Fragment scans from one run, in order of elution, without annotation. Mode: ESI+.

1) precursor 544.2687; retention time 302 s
above 50% of base peak | 544.2683
4-15% | 542.2457 526.2599
below 4% | 386.0447 359.2526 296.2029 279.1994 265.0957 238.0700 216.0918 211.1547 204.0866 175.0153 121.0584 115.0332

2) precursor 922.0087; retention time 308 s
above 50% of base peak | 922.0028
4-15% | 770.3463 544.2772 323.0950 120.0808

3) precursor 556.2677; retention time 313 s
above 50% of base peak | 556.2690
4-15% | 524.2502 519.3594
below 4% | 554.2960 554.2443 554.2057 553.2509 539.3795 538.3618 537.3796 536.2100 525.2489 525.2115 520.3667 520.3342 482.2807 377.2109 321.2472 213.1742 199.1314 161.1346 142.9354

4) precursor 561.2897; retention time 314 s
above 50% of base peak | 142.9368
15-50% | 561.2849
4-15% | 558.2541 542.2600 528.2369 517.2285 505.2363 464.2706 442.3099 441.3276 439.3102 284.2408 148.0028 144.9462

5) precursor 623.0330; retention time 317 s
above 50% of base peak | 623.0329 540.0063
15-50% | 558.0177 541.0018 477.9910 475.9911 455.9877 415.9746 413.9747 393.9715
4-15% | 457.9763 416.9612 395.9706 373.9687 353.9537 351.9572 333.9517 331.9495 329.9604 289.9447 287.9490 269.9330

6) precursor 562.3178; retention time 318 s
above 50% of base peak | 526.2964
15-50% | 540.2640 527.3045 148.0019
4-15% | 560.2632 559.2405 544.3134 544.2709 541.2975 541.2473 528.2916 522.2454 401.2891 400.2970 364.1558 240.0348 201.1585 173.1327 147.9747 142.9335
below 4% | 203.1769 107.0775

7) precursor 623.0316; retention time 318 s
above 50% of base peak | 623.0330 540.0052
15-50% | 558.0171 477.9891 475.9911 455.9876 413.9753 393.9688
4-15% | 541.0085 478.9796 457.9860 415.9728 395.9660 373.9640 353.9516 351.9597 333.9482 331.9543 291.9415 290.9234 289.9447 287.9489

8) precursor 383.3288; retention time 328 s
above 50% of base peak | 383.3234 365.3191 281.2268 257.2242 255.2100 227.1799 201.1632 199.1481 187.1472 173.1320 159.1165 147.1133 145.0993
15-50% | 271.2419 253.1959 215.1760 213.1617 185.1331 161.1316 133.0994 119.0828 107.0830

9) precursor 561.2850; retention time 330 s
above 50% of base peak | 142.9373
15-50% | 528.3110 148.0023
4-15% | 561.2845 526.2999 506.3328 441.3392 201.1582 175.1473 144.9304 142.9025
below 4% | 559.2547 546.3192 529.3093 442.3274 403.2961 344.1818 257.2215 161.1156 136.1196 135.1144 126.0209

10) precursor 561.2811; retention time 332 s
above 50% of base peak | 142.9366
4-15% | 528.3161 506.2999 442.3446 441.3315 299.2344 148.0047 147.9882
below 4% | 526.2941 522.3472 507.3042 460.3336 344.1663 304.1476 273.2072 245.1829 244.1633 241.1810 215.1896 173.0251 144.9368 140.0672

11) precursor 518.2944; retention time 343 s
above 50% of base peak | 184.0709
4-15% | 502.2986 464.2900 395.2929 377.2809 367.2945 269.1933 267.1726 227.1418 211.1479 201.1631 187.1480 175.1132 173.1308 173.0925 163.1124 149.1346 148.0047 133.1025 126.0204 124.9990 104.1060

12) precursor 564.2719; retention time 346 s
above 50% of base peak | 564.2687
15-50% | 507.2537
4-15% | 562.2406 361.2734 184.0776 146.9827 104.1068
below 4% | 562.3707 543.2674 528.3045 520.2957 508.2401 507.1161 383.2474 205.0182 185.1314 181.0556 176.9918 148.0057 145.0929 142.9398 141.0569

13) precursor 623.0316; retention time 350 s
above 50% of base peak | 623.0313 540.0049
15-50% | 558.0195 477.9900 475.9908 455.9850 415.9766 393.9701
4-15% | 559.0226 541.0053 478.9894 457.9842 413.9716 395.9539 373.9606 353.9594 351.9645 333.9474 331.9502 331.9208 291.9434 290.9173

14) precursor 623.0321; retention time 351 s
above 50% of base peak | 623.0323 540.0080
15-50% | 558.0112 477.9853 475.9874 455.9858 393.9673
4-15% | 559.0273 541.0018 478.9922 457.9773 415.9723 413.9791 373.9616 351.9604 331.9449 291.9417 290.9446 289.9386 287.9462 274.9272 125.9883

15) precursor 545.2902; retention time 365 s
above 50% of base peak | 142.9372
15-50% | 545.2859 485.2612
4-15% | 184.0743 160.9451 104.1080
below 4% | 486.2613 485.1969 339.2881 255.2116 146.9831 144.9295 140.0696

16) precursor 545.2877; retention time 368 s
above 50% of base peak | 545.2878 142.9381
4-15% | 485.2650 184.0720 160.9506 144.9340 143.9357 140.0680
below 4% | 486.2514 183.9586 141.0753 135.0075

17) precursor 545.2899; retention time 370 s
above 50% of base peak | 545.2838 142.9389
4-15% | 485.2503 184.0661 160.9527 146.9842 144.9335
below 4% | 507.3379 339.2924 281.9874 187.1466 148.9849 140.0730 105.1113

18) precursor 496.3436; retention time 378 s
above 50% of base peak | 184.0733
15-50% | 493.3075 104.1080
4-15% | 496.3472 494.3128 494.2778 464.2782 313.2711 253.1989 185.0757 172.0800 124.9999 104.0903 101.0189
below 4% | 258.1142 238.0522 181.0299 158.9689 149.1358 143.0018 111.1151 104.0692

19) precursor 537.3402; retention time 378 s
above 50% of base peak | 537.3421
4-15% | 519.2846 502.1767 480.3804 441.3273 426.2223 339.2938 291.0906 184.0745 181.0608 118.1193 104.1062 101.1117 100.1137

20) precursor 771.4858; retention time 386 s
above 50% of base peak | 771.4859
below 4% | 771.3123 771.1565

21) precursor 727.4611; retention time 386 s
above 50% of base peak | 727.4597
below 4% | 727.2032

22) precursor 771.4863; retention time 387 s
above 50% of base peak | 771.4866
below 4% | 771.2294 771.2023 771.1493

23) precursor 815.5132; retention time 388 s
above 50% of base peak | 815.5120
4-15% | 184.0719
below 4% | 546.3548 292.2244 291.2372 248.2068 247.2009

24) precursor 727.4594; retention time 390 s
above 50% of base peak | 727.4596
below 4% | 641.3478

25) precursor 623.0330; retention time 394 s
above 50% of base peak | 623.0326 540.0078
15-50% | 558.0212 541.0074 477.9899 475.9913 455.9880 413.9734 393.9677 331.9534
4-15% | 559.0164 478.9895 457.9797 415.9722 373.9599 353.9496 351.9596 333.9531 289.9424 287.9449 269.9418 245.9430

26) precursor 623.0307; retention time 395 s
above 50% of base peak | 623.0317 540.0030
15-50% | 558.0176 477.9876 475.9941 455.9825 415.9702 413.9788 393.9686 331.9493
4-15% | 541.0066 457.9868 416.9493 353.9532 351.9567 291.9349 290.9266 289.9418 287.9455 274.9301 245.9372 125.9916

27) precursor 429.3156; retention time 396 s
above 50% of base peak | 427.2969 312.3184 211.1163 161.0811

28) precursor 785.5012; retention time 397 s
above 50% of base peak | 785.5078
15-50% | 184.0746
4-15% | 185.0708 146.9822
below 4% | 691.1332 530.2870 523.2224 442.2289 420.2119 315.2049 152.1605 146.9656 134.9929

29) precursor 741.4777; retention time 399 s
above 50% of base peak | 741.4766
below 4% | 734.3632 555.2718 544.2775 524.2535 523.2543 372.8792 353.1339 350.3044 305.2473 280.1116

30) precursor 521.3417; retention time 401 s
above 50% of base peak | 521.3441
4-15% | 184.0750 142.9383 104.1035
below 4% | 519.3443 487.2553 486.2537 421.2275 382.1656 381.1982 341.3110 339.2863 251.1870 245.0983 243.1271 215.0830 214.1289 185.0730 148.0002 136.0563 127.0310 111.0809

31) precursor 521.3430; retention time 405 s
above 50% of base peak | 521.3432
15-50% | 184.0691
4-15% | 148.0007 104.1073
below 4% | 504.2791 487.2172 486.2660 468.2407 421.2204 381.1945 381.1510 258.1003 215.0748 200.1041 181.0353 175.1504 171.0574 169.0565 155.0640 142.9344 127.0269 125.0008

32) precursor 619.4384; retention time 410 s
above 50% of base peak | 619.4379 540.0054
15-50% | 558.0165 477.9882 476.0002 455.9929 415.9723 413.9791 393.9705
4-15% | 540.9966 478.9724 477.9393 475.9553 457.9798 353.9542 352.9425 351.9625 331.9507 329.9583 291.9371 289.9481 287.9469

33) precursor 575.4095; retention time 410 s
above 50% of base peak | 575.4124
below 4% | 440.3234 301.1332 274.7741 243.9809 146.9781 137.0724

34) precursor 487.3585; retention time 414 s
above 50% of base peak | 487.3550
4-15% | 470.2699 329.0291 169.0392
below 4% | 341.2521 240.1273

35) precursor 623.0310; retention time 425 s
above 50% of base peak | 623.0333 540.0073
15-50% | 558.0203 477.9867 475.9911 455.9888 415.9681 413.9752 393.9685
4-15% | 541.0054 478.9781 457.9859 414.9570 373.9564 353.9414 352.9454 351.9602 331.9544 329.9435 309.9533 289.9497 247.9364

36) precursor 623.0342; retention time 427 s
above 50% of base peak | 623.0336 540.0064
15-50% | 558.0192 477.9883 475.9928 455.9790 413.9783 393.9677
4-15% | 557.9314 541.0143 539.9167 520.0118 457.9755 415.9679 414.9650 353.9554 351.9572 331.9520 329.9605 289.9444 287.9386 125.9919

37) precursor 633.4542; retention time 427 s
above 50% of base peak | 633.4568
15-50% | 301.1420
4-15% | 302.1471 301.0693 300.1961 158.9623
below 4% | 285.0724 253.0149 200.9490

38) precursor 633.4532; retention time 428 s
above 50% of base peak | 633.4569
4-15% | 457.3735 405.3130 373.2090 305.2062 301.1403 301.1103 246.8861 226.9491

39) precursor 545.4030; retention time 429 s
above 50% of base peak | 545.4033
below 4% | 487.2805 410.1031 245.0148 173.0716

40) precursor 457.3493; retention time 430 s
above 50% of base peak | 457.3456
below 4% | 159.0894 149.0168 135.0022

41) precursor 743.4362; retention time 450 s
above 50% of base peak | 743.4439
15-50% | 200.9527 184.0728
4-15% | 605.5610 605.5386 605.4935 473.1515 359.1600 336.9424 301.2133 270.9769 149.0592

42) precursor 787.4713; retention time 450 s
above 50% of base peak | 184.0722
4-15% | 787.4654 185.0706
below 4% | 416.9996 359.1435 310.9299 301.2017 245.0736 200.9432 184.0054 174.9557 146.9836

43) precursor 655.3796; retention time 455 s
above 50% of base peak | 655.3800
4-15% | 632.6312 604.2010 328.2229 327.2036 292.1032 214.9914 201.9596 156.0647

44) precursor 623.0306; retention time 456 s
above 50% of base peak | 623.0329 540.0089
15-50% | 558.0179 477.9863 475.9862 455.9830 415.9752 393.9656
4-15% | 621.4432 541.0112 493.9996 457.9756 413.9763 395.9711 354.9387 353.9483 351.9579 332.9440 331.9592 291.9278 289.9298 245.9351

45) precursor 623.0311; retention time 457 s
above 50% of base peak | 623.0349 540.0041
15-50% | 558.0149 541.0090 477.9849 475.9933 455.9678 415.9723 413.9721 393.9661 351.9576 331.9511
4-15% | 478.9891 457.9914 456.0001 373.9693 353.9561 333.9500 291.9381 289.9405 287.9530 246.9172

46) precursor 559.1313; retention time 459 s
above 50% of base peak | 559.1270
4-15% | 160.0620 159.0741 149.0577
below 4% | 357.0856 301.0536 300.0666 241.0383 203.0700 159.0347 149.9791 149.0081 142.9360 128.9498

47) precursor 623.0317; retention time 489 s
above 50% of base peak | 623.0258 540.0031 477.9884
15-50% | 558.0128 541.0043 475.9959 455.9893 415.9753 413.9820 393.9713 331.9488 226.9474
4-15% | 558.9973 539.9211 478.9817 353.9529 351.9557 351.9191 289.9474 287.9452 274.9374 158.9630

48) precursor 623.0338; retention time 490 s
above 50% of base peak | 623.0322 540.0044 477.9858
15-50% | 558.0217 541.0199 475.9971 455.9857 455.9406 415.9713 413.9739 393.9682 331.9473
4-15% | 457.9866 416.9489 373.9583 351.9604 311.9469 290.9294 289.9305 287.9384 269.9373 226.9569

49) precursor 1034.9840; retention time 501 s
above 50% of base peak | 360.3213
15-50% | 361.3239 226.9546
4-15% | 556.8007 420.8917 362.3306 361.2907 352.9001 294.9318 226.9124 200.9547 158.9603
below 4% | 624.8580 556.8637 472.9123 446.8880 436.8485 404.9195 362.9217 310.9142 294.8892 216.9256

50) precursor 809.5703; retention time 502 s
above 50% of base peak | 809.5681 184.0711
15-50% | 200.9541
4-15% | 807.5421 749.4514 627.5829 627.5368 603.5304 468.8271 441.8666 360.3274 336.9235 336.8854 310.9178 226.9437 222.8881 218.9316 216.9484 216.9226 185.0746 158.9662 146.9774

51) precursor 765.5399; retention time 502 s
above 50% of base peak | 765.5466 184.0735
15-50% | 360.3226 226.9521 200.9530
4-15% | 430.2758 429.3398 426.3283 425.3281 422.8979 366.8770 361.3214 352.9409 336.9259 298.0281 270.9945 244.9709 218.9101 186.0722 185.0776 158.9567 141.0144

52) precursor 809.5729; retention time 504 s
above 50% of base peak | 809.5687 184.0725
15-50% | 200.9511
4-15% | 368.8906 336.9065 226.9511 216.9259 158.9630 146.9811 146.9617
below 4% | 627.5543 626.5289 625.5266 625.4537 504.8692 472.8854 412.8420 286.9427 218.9173 207.9925 149.0175

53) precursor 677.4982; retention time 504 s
above 50% of base peak | 677.4954 200.9505
4-15% | 338.3515 338.3193 337.1118 336.9289 226.9509 200.9168
below 4% | 544.2466 404.8650 348.9621 337.0838 268.9221 184.8860 134.9953 111.1155

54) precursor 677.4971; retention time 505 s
above 50% of base peak | 677.4948 200.9504
4-15% | 336.9276 201.9564 199.0904 184.0709
below 4% | 482.6914 338.3489 337.2345 337.1021 321.3309 270.9767 216.9184 190.9271 157.1473 111.0360

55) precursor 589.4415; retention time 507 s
above 50% of base peak | 589.4464
4-15% | 587.5654 252.8757 226.9550 200.9521 184.8809 158.9653 127.0313
below 4% | 463.2998 404.8932 250.8729 235.2008 218.9248 143.0389 120.9921

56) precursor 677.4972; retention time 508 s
above 50% of base peak | 677.4944
15-50% | 200.9511
below 4% | 544.2717 472.8684 449.4086 338.3387 337.0980 336.9290 336.8953 295.9244 268.9415 252.8704 226.9467 216.9195 201.9475 200.9100 191.1858 184.0647 171.0706 158.9608 134.9995

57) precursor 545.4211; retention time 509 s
above 50% of base peak | 545.4184
4-15% | 252.8607 209.1139 199.0889 184.8882 135.0050
below 4% | 347.1715 285.1200 270.9736 226.8791 216.9296 140.0637 127.0240

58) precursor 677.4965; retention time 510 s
above 50% of base peak | 677.4977
15-50% | 200.9508
below 4% | 675.5602 482.8580 336.9263 336.8900 272.0141 270.9768 226.9457 202.9562 201.9002 200.9055 188.0653 184.0770 111.0447

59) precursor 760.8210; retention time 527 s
above 50% of base peak | 226.9482 184.0726
15-50% | 216.9210 200.9532
4-15% | 422.8185 420.8914 362.9324 352.9003 352.8194 310.9045 294.9452 270.9724 218.9201 185.0751 176.0477 147.9912 108.0770
below 4% | 302.9193 268.8431 158.9424 124.9973

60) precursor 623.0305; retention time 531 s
above 50% of base peak | 623.0350 540.0050 477.9958
15-50% | 558.0145 475.9916 457.9802 455.9814 415.9796 413.9734 393.9718 226.9480 216.9204 200.9523 158.9609
4-15% | 559.0140 540.9984 478.9977 477.9412 351.9624 331.9520 311.9495 254.9173

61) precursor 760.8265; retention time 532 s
above 50% of base peak | 226.9520 184.0704
15-50% | 216.9240 158.9632
4-15% | 420.8874 420.8120 362.9379 362.9019 352.8963 352.7976 336.9389 336.9084 310.9217 294.9441 294.8965 292.9422 290.8750 286.9751 284.8955 218.9258 200.9435 140.9817

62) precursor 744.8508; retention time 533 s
above 50% of base peak | 336.9245 200.9498
15-50% | 226.9553 216.9235
4-15% | 605.5414 490.9365 484.7091 478.7528 446.8980 404.8335 322.8533 272.0258 270.9753 268.9365 232.9214 185.0787 184.8907 184.0618

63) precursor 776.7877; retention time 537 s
above 50% of base peak | 200.9529
15-50% | 226.9494 216.9258
4-15% | 437.1918 378.9104 369.8948 368.8704 368.8398 355.0606 349.2117 336.9272 320.8611 311.8714 310.9293 310.8505 258.9131 232.9082 230.0374 225.0507 184.0667 174.9536 158.9644

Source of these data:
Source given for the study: animalia
MS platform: maXis
Preparation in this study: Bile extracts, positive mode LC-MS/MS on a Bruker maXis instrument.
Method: positive mode LC-MS/MS, maXis
Material: bile
Data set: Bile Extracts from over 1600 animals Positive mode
